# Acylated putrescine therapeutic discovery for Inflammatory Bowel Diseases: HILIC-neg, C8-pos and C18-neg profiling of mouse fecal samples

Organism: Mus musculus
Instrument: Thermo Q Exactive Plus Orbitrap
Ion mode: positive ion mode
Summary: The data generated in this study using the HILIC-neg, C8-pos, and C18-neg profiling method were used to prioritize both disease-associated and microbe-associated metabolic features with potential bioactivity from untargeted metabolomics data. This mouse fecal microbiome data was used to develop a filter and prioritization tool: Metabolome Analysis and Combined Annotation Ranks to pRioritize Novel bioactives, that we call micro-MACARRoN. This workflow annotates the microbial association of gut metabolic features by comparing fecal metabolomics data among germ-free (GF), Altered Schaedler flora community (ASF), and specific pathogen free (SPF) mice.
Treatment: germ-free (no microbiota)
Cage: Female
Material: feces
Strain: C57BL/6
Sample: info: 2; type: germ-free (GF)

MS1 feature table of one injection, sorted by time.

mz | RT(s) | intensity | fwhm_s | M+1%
577.481 | 539 | 2.8e5 | 5 | 46
652.660 | 539 | 2.3e5 | 3 | 54
413.279 | 539 | 2.2e5 | 4 | -
740.558 | 539 | 2.2e5 | 3 | 46
770.606 | 539 | 1.0e6 | 6 | -
809.087 | 539 | 3.7e5 | 2 | 30
590.549 | 539 | 3.6e5 | 3 | -
852.653 | 539 | 2.8e5 | 3 | -
585.487 | 539 | 2.6e5 | 3 | 42
825.560 | 539 | 2.5e5 | 4 | -
720.591 | 539 | 1.3e6 | 4 | 46
298.199 | 539 | 2.4e5 | 16 | -
412.778 | 540 | 4.9e5 | 4 | -
900.571 | 540 | 3.7e5 | 3 | 67
917.559 | 540 | 2.8e5 | 3 | 44
856.304 | 540 | 2.8e5 | 3 | -
790.535 | 540 | 6.7e5 | 3 | 46
568.567 | 540 | 3.4e5 | 4 | -
830.671 | 540 | 2.4e5 | 3 | 39
424.778 | 540 | 2.3e5 | 3 | 63
665.511 | 541 | 4.1e5 | 4 | -
646.488 | 541 | 2.5e5 | 5 | 95
660.556 | 541 | 2.9e5 | 4 | 55
651.568 | 541 | 4.5e5 | 4 | 58
618.505 | 541 | 4.4e5 | 5 | 21
659.503 | 541 | 2.3e5 | 4 | 41
566.551 | 542 | 2.4e5 | 3 | 44
661.248 | 542 | 2.3e5 | 9 | -
337.274 | 542 | 1.0e6 | 3 | 25
593.515 | 542 | 4.4e5 | 3 | 50
774.601 | 543 | 1.3e6 | 5 | 52
983.876 | 543 | 8.1e5 | 3 | 74
612.592 | 543 | 2.3e5 | 3 | 40
614.553 | 543 | 2.2e5 | 8 | -
738.544 | 543 | 2.8e5 | 3 | 51
699.414 | 544 | 4.7e5 | 4 | 73
366.140 | 544 | 2.6e5 | 4 | -
790.560 | 545 | 9.6e5 | 6 | 49
565.567 | 545 | 9.2e5 | 5 | 38
836.617 | 545 | 6.1e5 | 7 | 48
689.512 | 545 | 3.3e5 | 4 | 65
684.556 | 545 | 2.5e5 | 4 | 50
828.521 | 546 | 4.0e5 | 3 | 55
592.449 | 546 | 2.6e5 | 3 | -
766.573 | 546 | 4.2e5 | 3 | 54
399.399 | 547 | 4.0e5 | 5 | -
569.433 | 547 | 3.4e5 | 3 | -
475.415 | 547 | 9.9e5 | 4 | 35
834.599 | 547 | 6.8e5 | 3 | 45
724.525 | 547 | 5.3e5 | 4 | 46
419.352 | 547 | 3.9e5 | 4 | 40
770.570 | 547 | 1.1e6 | 4 | 51
784.584 | 547 | 3.6e5 | 3 | 50
665.511 | 548 | 1.0e6 | 3 | 41
589.531 | 548 | 3.0e5 | 3 | 35
578.531 | 548 | 3.3e5 | 3 | 51
531.478 | 548 | 2.6e5 | 4 | 39
795.609 | 548 | 2.2e5 | 3 | -
661.498 | 548 | 2.1e5 | 7 | -
660.557 | 548 | 1.1e6 | 3 | 44
656.619 | 548 | 5.6e5 | 3 | 60
677.583 | 548 | 4.8e5 | 3 | 64
752.560 | 549 | 1.0e6 | 3 | 49
820.678 | 549 | 6.7e5 | 4 | 26
619.530 | 549 | 1.3e6 | 4 | 43
337.273 | 549 | 1.1e6 | 4 | -
794.606 | 549 | 4.5e5 | 4 | -
703.483 | 549 | 3.2e5 | 2 | -
796.622 | 549 | 3.0e5 | 8 | 61
339.289 | 550 | 1.3e6 | 4 | 26
674.440 | 550 | 5.1e5 | 3 | 93
754.574 | 550 | 3.7e5 | 3 | -
327.078 | 550 | 3.5e5 | 3 | -
898.519 | 550 | 2.5e5 | 5 | 63
736.544 | 550 | 5.6e5 | 4 | -
708.511 | 550 | 4.6e5 | 4 | -
338.277 | 550 | 2.6e5 | 4 | -
675.759 | 550 | 2.5e5 | 4 | -
701.410 | 550 | 7.0e5 | 5 | -
1000.789 | 550 | 5.5e5 | 4 | 66
735.590 | 550 | 2.7e5 | 4 | -
713.608 | 550 | 2.1e5 | 4 | 53
607.392 | 551 | 2.9e5 | 3 | -
737.548 | 551 | 2.5e5 | 5 | -
800.617 | 551 | 6.7e5 | 4 | 44
759.638 | 551 | 6.4e5 | 4 | 41
762.560 | 551 | 3.4e5 | 3 | 54
709.517 | 551 | 2.1e5 | 3 | -
682.635 | 551 | 4.4e5 | 5 | 54
601.559 | 551 | 4.4e5 | 5 | 27
776.560 | 552 | 5.5e5 | 3 | 46
702.413 | 552 | 3.2e5 | 6 | -
569.515 | 552 | 2.4e5 | 4 | 52
600.557 | 552 | 1.0e6 | 6 | -
824.618 | 552 | 2.8e5 | 4 | 62
868.676 | 553 | 4.5e5 | 5 | 26
607.471 | 553 | 4.5e5 | 4 | 39
804.580 | 553 | 2.4e5 | 4 | 52
949.540 | 553 | 2.5e5 | 3 | 143
674.515 | 554 | 3.2e5 | 4 | 48
768.553 | 554 | 4.5e5 | 4 | 43
770.606 | 555 | 8.8e5 | 4 | 46
802.677 | 555 | 1.3e6 | 3 | 49
629.512 | 555 | 6.0e5 | 4 | 39
688.609 | 555 | 5.3e5 | 4 | 43
624.557 | 555 | 5.0e5 | 4 | 44
794.606 | 555 | 1.1e6 | 3 | 52
772.622 | 555 | 6.6e5 | 5 | 56
706.422 | 555 | 4.9e5 | 4 | 78
366.140 | 555 | 2.6e5 | 5 | 22
878.587 | 555 | 3.0e5 | 3 | 52
774.542 | 556 | 4.3e5 | 3 | 49
381.298 | 556 | 4.1e5 | 109 | -
668.656 | 556 | 3.9e5 | 4 | 36
761.607 | 556 | 3.6e5 | 3 | -
690.640 | 556 | 2.2e5 | 2 | 40
754.571 | 557 | 6.8e5 | 5 | 42
838.633 | 557 | 5.2e5 | 5 | 73
668.531 | 557 | 2.6e5 | 5 | -
353.266 | 557 | 5.1e5 | 111 | 24
796.621 | 557 | 4.7e5 | 4 | 48
892.686 | 557 | 2.2e5 | 3 | 59
662.572 | 557 | 3.8e5 | 6 | 44
667.528 | 558 | 5.6e5 | 5 | -
490.426 | 558 | 2.5e5 | 1 | -
898.785 | 558 | 2.3e5 | 2 | -
656.619 | 558 | 5.9e5 | 4 | 47
678.601 | 558 | 5.2e5 | 4 | 49
850.675 | 558 | 3.7e5 | 3 | 51
649.517 | 558 | 3.5e5 | 3 | 45
818.616 | 558 | 2.2e5 | 3 | 38
644.562 | 559 | 2.2e5 | 3 | 42
620.521 | 559 | 2.1e5 | 4 | -
1006.741 | 559 | 3.3e5 | 3 | 58
817.613 | 559 | 3.0e5 | 4 | -
339.289 | 559 | 8.3e5 | 4 | 24
577.519 | 560 | 1.2e6 | 4 | 46
595.530 | 560 | 4.3e5 | 3 | 47
814.633 | 560 | 1.1e6 | 7 | 55
822.643 | 560 | 4.7e5 | 4 | 56
670.634 | 560 | 4.4e5 | 2 | 47
428.425 | 560 | 3.9e5 | 4 | 35
800.661 | 560 | 3.2e5 | 3 | -
411.399 | 560 | 2.8e5 | 4 | 39
778.576 | 560 | 2.3e5 | 6 | -
594.562 | 560 | 2.2e5 | 3 | 62
545.510 | 561 | 3.9e5 | 3 | 52
623.501 | 561 | 6.4e5 | 4 | 45
618.545 | 561 | 5.6e5 | 3 | 38
683.638 | 561 | 2.8e5 | 4 | -
580.546 | 561 | 1.3e6 | 3 | 41
598.560 | 561 | 2.9e5 | 4 | -
585.501 | 562 | 7.3e5 | 4 | 44
599.502 | 562 | 5.6e5 | 3 | 38
682.635 | 562 | 5.3e5 | 4 | -
811.670 | 562 | 4.8e5 | 4 | 49
704.617 | 562 | 5.5e5 | 4 | 52
337.274 | 562 | 3.0e5 | 4 | 23
683.598 | 562 | 2.6e5 | 5 | 47
594.545 | 562 | 2.5e5 | 3 | 27
655.528 | 562 | 2.2e5 | 4 | 37
800.618 | 562 | 2.0e5 | 5 | -
579.535 | 563 | 3.1e5 | 5 | -
858.705 | 563 | 2.8e5 | 4 | 51
831.696 | 563 | 2.5e5 | 4 | -
568.567 | 563 | 2.3e5 | 5 | -
601.518 | 563 | 6.4e5 | 3 | 42
880.686 | 563 | 3.8e5 | 3 | 59
605.512 | 564 | 2.4e5 | 5 | 47
866.670 | 564 | 2.3e5 | 3 | 65
748.622 | 565 | 3.4e5 | 5 | 39
838.633 | 565 | 2.3e5 | 4 | 59
369.352 | 566 | 2.1e5 | 1 | -
816.694 | 567 | 1.1e6 | 3 | 56
339.289 | 567 | 1.1e6 | 4 | 23
603.535 | 567 | 9.6e5 | 4 | 51
621.546 | 567 | 3.1e5 | 3 | 57
545.509 | 567 | 5.5e5 | 3 | 45
840.648 | 567 | 3.7e5 | 4 | 51
644.555 | 567 | 2.1e5 | 4 | 33
662.573 | 568 | 7.2e5 | 4 | 53
594.583 | 568 | 4.8e5 | 3 | 39
649.517 | 568 | 2.5e5 | 4 | 45
667.528 | 568 | 1.0e6 | 4 | 47
802.678 | 568 | 2.3e5 | 3 | 56
640.624 | 569 | 8.8e5 | 3 | 46
662.606 | 569 | 6.9e5 | 4 | 47
824.659 | 569 | 3.9e5 | 4 | 53
642.587 | 569 | 3.6e5 | 5 | -
864.649 | 569 | 2.3e5 | 4 | 64
593.599 | 570 | 5.0e5 | 5 | 36
627.534 | 570 | 2.3e5 | 5 | -
671.639 | 570 | 2.3e5 | 3 | 30
692.617 | 571 | 5.5e5 | 3 | 41
670.635 | 571 | 4.9e5 | 4 | -
772.622 | 571 | 3.8e5 | 4 | -
631.528 | 571 | 2.4e5 | 4 | 50
688.200 | 571 | 2.2e5 | 4 | -
790.633 | 572 | 3.6e5 | 5 | 45
752.558 | 572 | 2.1e5 | 4 | 51
688.622 | 572 | 5.0e5 | 3 | 41
684.651 | 572 | 6.3e5 | 4 | 48
666.640 | 572 | 4.4e5 | 4 | 52
628.553 | 572 | 3.4e5 | 5 | 58
884.659 | 572 | 2.6e5 | 3 | 49
836.660 | 572 | 2.4e5 | 3 | 57
577.518 | 572 | 2.3e5 | 3 | -
774.638 | 573 | 2.5e5 | 5 | 44
857.606 | 573 | 2.4e5 | 3 | -
678.604 | 573 | 2.3e5 | 4 | -
930.656 | 573 | 2.2e5 | 4 | 63
780.591 | 573 | 2.8e5 | 3 | -
664.588 | 573 | 1.3e6 | 4 | 46
710.474 | 573 | 5.3e5 | 3 | 47
894.702 | 573 | 4.2e5 | 4 | 50
872.722 | 574 | 3.2e5 | 4 | 62
701.413 | 574 | 4.0e5 | 4 | 49
704.617 | 575 | 2.5e5 | 4 | 55
635.502 | 575 | 1.0e6 | 6 | -
808.665 | 575 | 4.5e5 | 4 | 48
682.635 | 575 | 2.8e5 | 3 | 50
636.505 | 576 | 4.1e5 | 6 | 28
621.534 | 576 | 8.5e5 | 6 | 17
341.305 | 577 | 5.4e5 | 6 | 24
832.610 | 577 | 3.4e5 | 5 | 53
787.668 | 577 | 5.6e5 | 4 | 52
721.595 | 578 | 3.5e5 | 6 | 49
830.709 | 578 | 1.1e6 | 4 | 53
601.517 | 578 | 6.1e5 | 3 | 44
339.290 | 578 | 3.2e5 | 4 | 24
913.905 | 578 | 2.4e5 | 3 | -
580.603 | 578 | 2.1e5 | 3 | 44
816.649 | 579 | 2.3e5 | 8 | 58
596.562 | 579 | 2.3e5 | 4 | -
813.686 | 579 | 9.1e5 | 4 | 49
913.571 | 579 | 2.8e5 | 4 | -
604.536 | 579 | 2.1e5 | 4 | -
581.551 | 579 | 2.1e5 | 3 | -
756.591 | 580 | 2.8e5 | 4 | 51
780.591 | 580 | 1.0e6 | 4 | 49
603.533 | 580 | 4.2e5 | 5 | -
369.352 | 580 | 2.4e5 | 1 | -
490.426 | 580 | 2.3e5 | 1 | -
838.675 | 580 | 2.2e5 | 3 | -
655.644 | 581 | 3.0e5 | 4 | 22
676.622 | 581 | 6.9e5 | 3 | 45
624.237 | 581 | 2.2e5 | 3 | 50
654.640 | 581 | 6.0e5 | 4 | -
882.702 | 582 | 9.7e5 | 5 | 57
860.720 | 582 | 6.7e5 | 5 | 55
782.605 | 582 | 3.1e5 | 5 | 51
706.633 | 582 | 1.1e6 | 4 | 50
684.651 | 582 | 1.0e6 | 3 | 46
813.569 | 583 | 3.7e5 | 5 | -
536.438 | 583 | 2.8e5 | 3 | 43
605.550 | 583 | 2.1e5 | 5 | 45
567.457 | 583 | 3.1e5 | 4 | 45
654.604 | 584 | 3.6e5 | 4 | 51
677.549 | 584 | 2.3e5 | 3 | 47
661.518 | 584 | 4.7e5 | 4 | 43
814.572 | 584 | 2.4e5 | 5 | 29
622.614 | 584 | 2.2e5 | 4 | 44
850.675 | 585 | 3.2e5 | 4 | -
613.407 | 585 | 2.4e5 | 3 | 76
680.583 | 586 | 5.6e5 | 4 | 50
685.539 | 586 | 4.2e5 | 4 | 43
651.533 | 586 | 5.0e5 | 3 | 49
646.577 | 586 | 2.1e5 | 4 | 46
664.625 | 586 | 2.2e5 | 4 | 53
626.591 | 587 | 6.2e5 | 4 | 49
627.533 | 587 | 4.4e5 | 4 | 45
686.607 | 587 | 3.0e5 | 4 | 51
670.612 | 587 | 2.8e5 | 4 | 51
822.680 | 587 | 2.8e5 | 3 | 65
859.644 | 588 | 2.9e5 | 4 | 57
629.549 | 589 | 5.4e5 | 4 | 45
842.664 | 589 | 5.1e5 | 4 | 55
951.266 | 589 | 4.4e5 | 5 | 99
801.684 | 589 | 2.1e5 | 3 | 52
753.583 | 589 | 1.2e6 | 4 | 58
775.564 | 589 | 4.4e5 | 3 | 56
866.664 | 589 | 2.1e5 | 4 | 54
784.625 | 589 | 3.0e5 | 4 | 56
624.628 | 589 | 3.0e5 | 5 | 45
950.931 | 590 | 2.8e5 | 4 | -
646.611 | 590 | 3.0e5 | 4 | 44
575.481 | 591 | 4.0e5 | 3 | 44
852.690 | 591 | 3.2e5 | 5 | -
570.525 | 591 | 4.6e5 | 4 | 43
719.596 | 592 | 2.6e5 | 4 | 50
714.640 | 592 | 2.6e5 | 4 | -
671.559 | 592 | 9.8e5 | 6 | 44
644.596 | 592 | 7.2e5 | 4 | 40
666.604 | 592 | 6.0e5 | 6 | 47
622.614 | 593 | 1.3e6 | 3 | 46
706.598 | 593 | 2.3e5 | 4 | 52
896.717 | 594 | 1.3e6 | 4 | 57
874.735 | 594 | 9.5e5 | 4 | 61
847.643 | 594 | 4.4e5 | 4 | 55
465.467 | 594 | 2.2e5 | 4 | 34
758.606 | 596 | 3.0e5 | 5 | 54
656.583 | 596 | 5.4e5 | 5 | 50
830.688 | 596 | 2.1e5 | 3 | 59
835.643 | 596 | 5.3e5 | 4 | 54
666.640 | 596 | 5.1e5 | 4 | 44
661.538 | 596 | 3.5e5 | 5 | -
688.622 | 597 | 5.2e5 | 3 | 52
685.414 | 598 | 9.5e5 | 3 | 43
669.441 | 598 | 6.2e5 | 4 | 49
605.549 | 598 | 2.5e5 | 4 | 36
652.661 | 599 | 3.5e5 | 4 | 56
663.533 | 600 | 4.9e5 | 6 | 47
341.305 | 600 | 4.6e5 | 6 | 22
369.352 | 600 | 2.3e5 | 2 | -
541.475 | 600 | 2.2e5 | 5 | 36
656.619 | 601 | 5.3e5 | 5 | 42
649.566 | 601 | 4.7e5 | 6 | 20
571.489 | 601 | 2.3e5 | 5 | 47
540.470 | 601 | 3.6e5 | 4 | -
815.701 | 602 | 3.9e5 | 5 | 57
825.650 | 602 | 2.3e5 | 4 | 23
823.643 | 602 | 1.3e6 | 4 | -
638.645 | 602 | 3.3e5 | 4 | 36
660.627 | 602 | 2.1e5 | 5 | 48
687.554 | 603 | 2.3e5 | 4 | 48
824.646 | 603 | 7.2e5 | 4 | -
818.688 | 603 | 6.5e5 | 4 | 54
682.600 | 603 | 4.3e5 | 3 | 46
828.651 | 603 | 2.2e5 | 7 | 64
856.704 | 603 | 7.9e5 | 3 | 55
629.549 | 603 | 2.4e5 | 4 | 42
631.565 | 604 | 3.9e5 | 5 | 48
749.548 | 604 | 2.2e5 | 3 | 49
844.679 | 605 | 2.4e5 | 5 | -
636.629 | 605 | 7.0e5 | 4 | 47
835.644 | 605 | 3.8e5 | 4 | 50
682.672 | 605 | 3.3e5 | 5 | 51
658.611 | 605 | 3.2e5 | 4 | 48
704.653 | 605 | 2.7e5 | 5 | 50
536.438 | 605 | 5.7e5 | 4 | -
568.460 | 605 | 2.5e5 | 5 | -
584.562 | 606 | 3.0e5 | 5 | 46
670.613 | 606 | 2.4e5 | 3 | 40
648.630 | 607 | 4.6e5 | 4 | 40
589.517 | 607 | 2.2e5 | 4 | 43
540.470 | 607 | 2.4e5 | 4 | -
650.645 | 608 | 2.6e5 | 6 | -
672.628 | 608 | 2.5e5 | 5 | 51
673.575 | 608 | 3.1e5 | 4 | 47
620.578 | 609 | 4.4e5 | 3 | 53
668.620 | 609 | 2.1e5 | 4 | 50
577.498 | 609 | 2.1e5 | 3 | 39
708.615 | 610 | 2.7e5 | 5 | 51
538.454 | 610 | 2.8e5 | 4 | 56
569.473 | 610 | 2.6e5 | 9 | 43
853.630 | 612 | 2.7e5 | 4 | 60
870.696 | 612 | 4.4e5 | 4 | 59
397.383 | 612 | 6.2e5 | 3 | 32
567.457 | 613 | 1.1e6 | 3 | 46
536.438 | 613 | 9.2e5 | 4 | 43
279.232 | 613 | 2.1e5 | 9 | -
657.580 | 613 | 3.2e5 | 4 | 42
1059.001 | 613 | 2.2e5 | 18 | 87
674.640 | 616 | 3.6e5 | 7 | -
565.475 | 616 | 2.3e5 | 6 | -
543.493 | 617 | 6.1e5 | 8 | 42
699.591 | 617 | 4.4e5 | 4 | 50
681.687 | 617 | 2.1e5 | 4 | 48
694.636 | 617 | 2.8e5 | 4 | 45
581.450 | 617 | 2.3e5 | 6 | -
688.601 | 617 | 2.2e5 | 3 | 46
696.687 | 617 | 4.0e5 | 7 | 54
718.669 | 617 | 3.6e5 | 6 | 49
684.615 | 617 | 3.1e5 | 11 | 49
749.549 | 619 | 9.9e5 | 4 | 48
653.564 | 619 | 8.7e5 | 3 | 48
727.567 | 619 | 3.8e5 | 3 | 56
758.610 | 619 | 3.4e5 | 4 | 60
648.609 | 619 | 1.1e6 | 3 | 57
863.675 | 619 | 5.7e5 | 4 | 54
912.767 | 620 | 5.1e5 | 5 | -
858.721 | 620 | 2.3e5 | 4 | 69
840.679 | 620 | 2.3e5 | 4 | 32
662.623 | 620 | 2.2e5 | 3 | -
917.722 | 620 | 6.9e5 | 6 | 71
913.770 | 621 | 2.8e5 | 6 | -
686.643 | 621 | 3.4e5 | 4 | 52
664.661 | 622 | 3.3e5 | 4 | 49
611.598 | 622 | 2.5e5 | 3 | -
744.630 | 622 | 4.4e5 | 3 | 62
633.580 | 622 | 4.6e5 | 4 | 44
915.708 | 623 | 2.1e5 | 5 | 61
910.752 | 624 | 2.1e5 | 5 | 58
659.596 | 627 | 8.4e5 | 5 | 55
894.725 | 627 | 4.8e5 | 6 | 36
637.614 | 627 | 4.3e5 | 4 | 52
654.641 | 627 | 2.1e5 | 5 | 53
893.721 | 627 | 9.0e5 | 6 | -
576.551 | 627 | 8.3e5 | 4 | 48
888.766 | 627 | 6.9e5 | 5 | 56
